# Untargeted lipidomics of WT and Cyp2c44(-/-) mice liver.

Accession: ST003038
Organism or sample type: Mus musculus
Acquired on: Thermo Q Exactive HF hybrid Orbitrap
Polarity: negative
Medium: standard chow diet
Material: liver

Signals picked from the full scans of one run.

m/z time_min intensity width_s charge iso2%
524.4046 6.10 4.4e5 10 - -
429.2860 6.10 4.4e5 5 - -
681.4943 6.10 4.3e5 11 - -
641.4634 6.10 4.3e5 10 - -
431.2293 6.10 4.2e5 9 - -
555.4269 6.10 4.2e5 10 - -
315.1097 6.10 4.1e5 10 - -
417.2140 6.10 4.0e5 9 - -
479.2798 6.10 3.9e5 6 - -
653.4637 6.10 3.8e5 12 - -
285.0985 6.10 3.8e5 11 - -
563.4314 6.10 3.8e5 11 - -
433.2087 6.10 3.7e5 9 - -
599.4527 6.10 3.7e5 10 - -
585.4374 6.10 3.7e5 9 - -
627.4474 6.10 3.7e5 9 - -
343.1408 6.10 3.7e5 11 - -
571.3435 6.10 3.6e5 4 - -
445.2088 6.10 3.5e5 9 - -
565.4112 6.10 3.5e5 10 - -
371.1723 6.10 3.5e5 11 - -
245.0670 6.10 3.4e5 10 - -
313.1666 6.10 3.3e5 10 - -
699.5054 6.10 3.2e5 9 - -
447.2244 6.10 3.1e5 11 - -
638.4717 6.10 3.1e5 9 - -
481.3543 6.10 3.1e5 7 - -
485.3858 6.10 3.1e5 9 - -
669.4580 6.10 3.0e5 9 - -
301.0940 6.10 3.0e5 9 - -
347.1358 6.10 2.9e5 11 - -
405.1772 6.10 2.9e5 12 - -
269.1033 6.10 2.8e5 11 - -
709.4897 6.10 2.8e5 7 - -
447.1879 6.10 2.8e5 9 - -
413.3278 6.10 2.7e5 10 - -
297.1350 6.10 2.7e5 11 - -
551.3964 6.10 2.7e5 9 - -
916.4840 6.10 2.7e5 4 - -
413.1823 6.10 2.6e5 9 - -
435.2239 6.10 2.6e5 8 - -
612.4573 6.10 2.6e5 7 - -
299.2237 6.10 2.6e5 5 - -
521.3856 6.10 2.6e5 6 - -
391.1984 6.10 2.6e5 10 - -
618.3415 6.10 2.5e5 5 - -
461.2038 6.10 2.5e5 9 - -
507.3698 6.10 2.5e5 10 - -
369.1558 6.10 2.5e5 7 - -
311.1515 6.10 2.5e5 11 - -
918.4996 6.10 2.5e5 18 - -
443.1543 6.10 2.5e5 7 - -
377.2730 6.10 2.4e5 5 - -
503.2509 6.10 2.4e5 10 - -
489.2712 6.10 2.3e5 9 - -
397.2962 6.10 2.2e5 10 - -
693.4948 6.10 2.2e5 11 - -
567.3896 6.10 2.1e5 5 - -
681.4589 6.10 2.1e5 9 - -
635.4529 6.10 2.0e5 13 - -
371.1355 6.10 1.9e5 6 - -
426.3684 6.10 1.9e5 15 - -
695.4742 6.10 1.9e5 11 - -
564.3313 6.10 1.7e5 5 - -
636.3504 6.11 1.1e6 7 - -
328.1269 6.11 1.0e6 5 - -
539.4327 6.11 9.4e5 11 1 -
489.3072 6.11 9.0e5 6 - -
490.0717 6.11 6.0e5 4 - -
950.4890 6.11 5.9e5 10 1 -
582.4457 6.11 5.2e5 10 - -
411.1948 6.11 4.6e5 4 - -
922.4570 6.11 4.5e5 6 - -
557.3332 6.11 4.1e5 4 - -
884.4946 6.11 3.9e5 7 - -
469.3174 6.11 3.7e5 10 - -
738.4211 6.11 3.7e5 4 - -
309.1750 6.11 3.6e5 7 - -
697.4890 6.11 3.6e5 10 - -
842.4831 6.11 3.5e5 9 - -
555.3899 6.11 3.4e5 7 - -
569.4046 6.11 3.0e5 7 - -
946.5321 6.11 3.0e5 25 - -
824.4731 6.11 2.9e5 9 - -
535.4009 6.11 2.7e5 9 - -
271.0826 6.11 2.6e5 10 - -
513.3803 6.11 2.6e5 9 - -
683.4745 6.11 2.5e5 10 - -
355.1410 6.11 2.4e5 9 - -
489.2345 6.11 2.4e5 9 - -
385.2610 6.11 2.4e5 9 - -
721.5266 6.11 2.3e5 9 - -
543.4276 6.11 2.2e5 6 - -
265.1482 6.13 9.5e5 7 - -
607.4581 6.13 4.8e5 10 - -
329.1245 6.13 4.6e5 10 - -
519.4056 6.13 4.0e5 6 - -
472.1562 6.13 3.7e5 10 - -
461.2402 6.13 3.5e5 10 - -
523.4366 6.13 3.4e5 10 - -
827.4913 6.13 3.3e5 13 - -
914.5427 6.13 3.1e5 12 - -
459.2242 6.13 3.0e5 9 - -
341.1246 6.13 3.0e5 7 - -
359.1358 6.13 3.0e5 11 - -
391.1620 6.13 2.8e5 10 - -
457.2087 6.13 2.6e5 9 - -
852.5055 6.13 2.6e5 13 - -
571.4583 6.13 2.3e5 12 - -
737.5213 6.13 2.3e5 11 - -
443.2289 6.13 2.3e5 11 - -
377.1827 6.13 2.3e5 9 - -
892.4839 6.13 2.2e5 9 - -
517.2661 6.13 2.1e5 10 - -
467.3377 6.13 2.1e5 11 - -
725.5214 6.13 2.0e5 11 - -
460.3649 6.15 6.1e5 5 - -
465.3584 6.15 4.3e5 9 - -
477.2344 6.15 4.1e5 9 - -
367.2866 6.15 3.5e5 9 - -
257.0672 6.15 2.1e5 7 - -
594.3781 6.17 1.3e6 5 1 -
523.4012 6.17 8.9e5 11 - -
399.2758 6.17 6.0e5 10 - -
541.4117 6.17 5.9e5 11 1 -
379.3226 6.17 5.7e5 6 - -
403.1609 6.17 4.3e5 10 - -
480.4145 6.17 2.7e5 5 - -
217.1084 6.17 2.5e5 86 - -
213.0175 6.17 1.7e5 9 - -
327.1289 6.19 1.2e6 3 - -
437.2917 6.19 3.8e5 8 - -
325.2398 6.19 3.3e5 6 - -
367.3222 6.19 2.3e5 7 - -
239.0927 6.19 2.1e5 18 - -
555.4629 6.19 1.7e5 6 - -
618.3954 6.21 1.3e6 6 - -
360.2687 6.21 4.3e5 5 - -
370.2963 6.21 2.4e5 6 - -
248.9609 6.21 2.4e5 7 - -
922.5334 6.21 2.1e5 6 - -
352.2866 6.23 1.0e6 5 - -
585.3582 6.23 8.2e5 7 1 -
724.4779 6.25 1.2e6 5 1 -
416.3181 6.25 3.2e5 5 - -
852.5600 6.25 2.5e5 5 - -
890.5415 6.25 2.5e5 13 - -
652.3840 6.27 1.1e6 5 - -
788.5094 6.27 8.4e5 4 - -
383.3547 6.29 8.2e5 7 1 -
283.2643 6.29 1.5e5 6 - -
558.3340 6.30 1.2e6 6 1 39
469.3534 6.30 7.2e5 10 - -
569.4060 6.30 4.1e5 9 - -
750.4932 6.30 3.4e5 4 - -
482.4288 6.30 2.5e5 6 - -
215.1291 6.30 2.2e5 10 - -
299.2240 6.32 4.8e5 7 - -
631.4735 6.36 1.3e6 5 1 -
511.4010 6.36 1.3e6 11 1 -
583.4576 6.36 1.0e6 9 1 -
537.4167 6.36 9.0e5 9 1 -
439.3440 6.36 8.2e5 7 - -
295.2288 6.36 7.8e5 5 - -
511.4372 6.36 7.2e5 7 - -
475.2913 6.36 6.5e5 5 - -
429.2862 6.36 6.2e5 4 - -
611.4540 6.36 6.0e5 17 - -
409.3329 6.36 5.9e5 22 - -
621.4732 6.36 5.9e5 15 1 -
623.4533 6.36 5.5e5 17 1 -
637.4686 6.36 5.5e5 19 - -
552.4361 6.36 5.0e5 16 - -
441.3964 6.36 4.9e5 8 - -
651.4841 6.36 4.5e5 8 - -
311.2599 6.36 4.2e5 6 - -
527.3967 6.36 4.1e5 7 - -
681.4945 6.36 3.9e5 17 - -
596.4614 6.36 3.4e5 17 - -
247.0825 6.36 3.3e5 9 - -
555.4271 6.36 3.3e5 10 - -
463.2196 6.36 3.2e5 4 - -
711.5048 6.36 3.1e5 10 - -
721.5268 6.36 2.8e5 16 - -
860.4912 6.36 2.8e5 5 - -
368.2810 6.36 2.8e5 5 - -
669.4945 6.36 2.7e5 11 - -
377.1828 6.36 2.7e5 5 - -
580.4664 6.36 2.7e5 10 - -
571.4571 6.36 2.7e5 9 - -
539.4678 6.36 2.6e5 12 - -
522.4253 6.36 2.6e5 10 - -
485.3855 6.36 2.3e5 7 - -
570.4458 6.36 2.2e5 11 - -
679.4799 6.36 2.2e5 11 - -
508.4091 6.36 2.2e5 23 - -
538.4563 6.36 2.1e5 8 - -
677.4991 6.36 2.1e5 12 - -
649.4692 6.36 2.1e5 11 - -
563.4686 6.36 2.0e5 10 - -
285.1712 6.36 2.0e5 11 - -
551.3953 6.36 2.0e5 7 - -
285.2077 6.36 2.0e5 12 - -
666.3993 6.38 1.3e6 5 1 -
313.2756 6.38 1.3e6 17 1 -
635.4910 6.38 5.2e5 5 - -
653.3870 6.38 3.2e5 6 - -
241.0721 6.38 3.0e5 12 - -
528.4361 6.38 2.6e5 10 - -
637.4321 6.38 2.6e5 9 - -
215.0564 6.38 2.4e5 12 - -
381.3013 6.38 2.4e5 10 - -
269.1758 6.38 2.3e5 10 - -
291.1452 6.38 1.8e5 9 - -
418.3097 6.39 7.2e5 4 - -
381.2654 6.39 7.1e5 4 - -
1003.6744 6.39 6.5e5 12 1 -
357.3018 6.39 4.1e5 7 - -
657.4899 6.39 3.6e5 5 - -
301.1667 6.39 1.8e5 16 - -
229.1447 6.39 1.7e5 18 - -
493.3904 6.41 1.2e6 14 1 -
342.2476 6.41 9.1e5 5 - -
479.4113 6.41 8.4e5 13 - -
343.2501 6.41 4.3e5 5 - -
283.2640 6.43 3.9e5 5 - -
669.5308 6.47 1.2e6 8 - -
427.2708 6.47 1.1e6 4 - -
987.6429 6.47 5.6e5 4 - -
325.2753 6.47 4.8e5 9 - -
983.6106 6.47 3.7e5 5 - -
439.3083 6.48 9.1e5 7 - -
285.2437 6.48 9.0e5 4 - -
858.4774 6.48 8.6e5 7 1 -
533.4218 6.48 3.1e5 14 - -
655.5151 6.48 2.3e5 9 - -
692.4151 6.50 1.3e6 4 - -
487.3279 6.50 1.3e6 7 1 -
593.4788 6.50 1.1e6 7 1 -
475.2918 6.50 1.1e6 5 - -
808.4783 6.50 1.0e6 4 1 -
377.2732 6.50 9.6e5 5 - -
389.2837 6.50 8.0e5 4 - -
321.2442 6.50 7.9e5 5 - -
624.3885 6.50 7.8e5 5 - -
457.3181 6.50 7.0e5 5 - -
513.4169 6.50 7.0e5 17 - -
434.2950 6.50 6.5e5 7 - -
466.1672 6.50 6.2e5 4 - -
447.2986 6.50 6.1e5 4 - -
918.4992 6.50 5.8e5 5 - -
447.2249 6.50 5.5e5 8 - -
375.2033 6.50 5.4e5 7 - -
441.3590 6.50 5.3e5 7 - -
884.4919 6.50 5.1e5 5 - -
341.3065 6.50 4.4e5 7 - -
457.2819 6.50 4.3e5 5 - -
860.4927 6.50 4.3e5 9 - -
355.2864 6.50 3.9e5 8 - -
638.4043 6.50 3.9e5 5 - -
441.3234 6.50 3.8e5 10 - -
315.1820 6.50 3.2e5 15 - -
753.5524 6.50 2.9e5 17 - -
355.2499 6.50 2.9e5 11 - -
371.1357 6.50 2.8e5 13 - -
361.1876 6.50 2.8e5 11 - -
737.5213 6.50 2.8e5 12 - -
457.2087 6.50 2.7e5 14 - -
741.5519 6.50 2.5e5 19 - -
247.1189 6.50 2.5e5 19 - -
755.5679 6.50 2.5e5 9 - -
471.2970 6.50 2.5e5 15 - -
355.1768 6.50 2.3e5 9 - -
501.3078 6.52 1.3e6 5 - -
551.4326 6.52 1.3e6 15 - -
535.4376 6.52 1.3e6 9 1 -
483.4060 6.52 1.2e6 9 1 -
455.4118 6.52 1.2e6 10 1 -
231.0877 6.52 1.2e6 30 - -
345.1561 6.52 1.1e6 8 - -
375.1668 6.52 1.1e6 7 - -
810.4934 6.52 1.1e6 7 1 -
565.4475 6.52 1.1e6 15 1 -
329.1614 6.52 1.1e6 7 - -
403.1981 6.52 1.0e6 7 - -
539.4325 6.52 1.0e6 15 1 -
503.3236 6.52 1.0e6 5 - -
567.4270 6.52 9.9e5 16 - -
440.0751 6.52 9.5e5 5 - -
368.2634 6.52 9.4e5 4 - -
581.4423 6.52 9.3e5 17 - -
311.1695 6.52 9.3e5 5 - -
419.1936 6.52 9.3e5 5 - -
387.2035 6.52 9.3e5 5 - -
331.1407 6.52 9.1e5 8 - -
327.2911 6.52 9.0e5 8 - -
289.1298 6.52 8.7e5 10 - -
317.1248 6.52 8.7e5 15 - -
287.1141 6.52 8.6e5 15 - -
949.5311 6.52 8.5e5 5 - -
595.4581 6.52 8.5e5 17 - -
315.1458 6.52 8.4e5 9 - -
499.3280 6.52 8.2e5 7 - -
527.3234 6.52 8.1e5 8 - -
639.4841 6.52 8.0e5 8 1 -
395.3176 6.52 8.0e5 6 - -
497.4225 6.52 7.8e5 8 1 -
442.0722 6.52 7.6e5 5 - -
623.4891 6.52 7.6e5 9 - -
441.2864 6.52 7.6e5 5 - -
569.4436 6.52 7.4e5 8 - -
515.3233 6.52 7.4e5 7 - -
389.1829 6.52 7.4e5 7 - -
273.1348 6.52 7.4e5 31 - -
507.4056 6.52 7.3e5 8 - -
527.4324 6.52 7.2e5 15 - -
359.1721 6.52 7.2e5 8 - -
403.2709 6.52 7.2e5 5 - -
433.2084 6.52 7.2e5 7 - -
259.1189 6.52 7.1e5 10 - -
679.5151 6.52 7.1e5 7 1 -
317.1609 6.52 7.1e5 8 - -
361.1511 6.52 7.0e5 8 - -
625.4686 6.52 7.0e5 16 1 -
453.3598 6.52 6.9e5 8 - -
301.1303 6.52 6.8e5 9 - -
579.4633 6.52 6.7e5 15 - -
494.3254 6.52 6.6e5 9 - -
475.2193 6.52 6.5e5 5 - -
373.1877 6.52 6.4e5 7 - -
417.2136 6.52 6.2e5 7 - -
343.1405 6.52 6.2e5 8 - -
299.1146 6.52 6.1e5 15 - -
401.1823 6.52 6.1e5 5 - -
521.4214 6.52 6.0e5 19 - -
477.2358 6.52 6.0e5 5 - -
461.2405 6.52 6.0e5 7 - -
329.1252 6.52 6.0e5 7 - -
369.3016 6.52 5.9e5 8 - -
303.1096 6.52 5.8e5 8 - -
373.1513 6.52 5.8e5 5 - -
981.5197 6.52 5.8e5 9 1 -
431.1929 6.52 5.8e5 7 - -
697.5263 6.52 5.8e5 8 - -
665.4999 6.52 5.7e5 8 - -
417.1772 6.52 5.6e5 7 - -
497.3859 6.52 5.6e5 15 - -
271.1191 6.52 5.6e5 16 - -
387.1668 6.52 5.6e5 7 - -
511.3285 6.52 5.6e5 7 - -
313.1304 6.52 5.5e5 8 - -
347.1355 6.52 5.5e5 9 - -
431.2285 6.52 5.4e5 7 - -
285.0983 6.52 5.3e5 8 - -
341.2706 6.52 5.3e5 5 - -
415.1983 6.52 5.3e5 5 - -
347.1719 6.52 5.3e5 8 - -
357.1568 6.52 5.2e5 8 - -
255.0877 6.52 5.2e5 9 - -
467.3019 6.52 5.2e5 7 - -
391.1624 6.52 5.2e5 7 - -
473.2823 6.52 5.2e5 7 - -
597.4736 6.52 5.1e5 15 - -
333.1565 6.52 5.1e5 7 - -
435.1880 6.52 5.0e5 5 - -
425.3286 6.52 5.0e5 8 - -
513.4525 6.52 5.0e5 7 - -
683.5100 6.52 5.0e5 8 - -
447.1880 6.52 5.0e5 7 - -
391.1985 6.52 5.0e5 7 - -
333.1199 6.52 4.9e5 7 - -
627.4838 6.52 4.9e5 9 - -
371.1716 6.52 4.9e5 8 - -
653.4993 6.52 4.9e5 17 - -
695.5107 6.52 4.8e5 17 - -
459.2244 6.52 4.7e5 7 - -
359.1359 6.52 4.7e5 8 - -
299.1874 6.52 4.7e5 9 - -
243.0877 6.52 4.6e5 14 - -
271.0830 6.52 4.6e5 8 - -
353.3069 6.52 4.5e5 5 - -
599.4526 6.52 4.5e5 7 - -
886.5094 6.52 4.5e5 5 - -
259.0825 6.52 4.4e5 16 - -
241.1086 6.52 4.4e5 8 - -
331.1767 6.52 4.4e5 8 - -
461.2043 6.52 4.4e5 10 - -
834.4876 6.52 4.3e5 9 - -
423.3486 6.52 4.3e5 9 - -
275.1142 6.52 4.3e5 19 - -
377.1826 6.52 4.2e5 5 - -
505.2657 6.52 4.2e5 7 - -
293.1792 6.52 4.2e5 7 - -
257.1400 6.52 4.2e5 7 - -
313.1667 6.52 4.2e5 8 - -
289.0935 6.52 4.1e5 15 - -
297.1538 6.52 4.1e5 4 - -
315.1094 6.52 4.1e5 14 - -
309.1745 6.52 4.1e5 7 - -
299.1508 6.52 4.1e5 16 - -
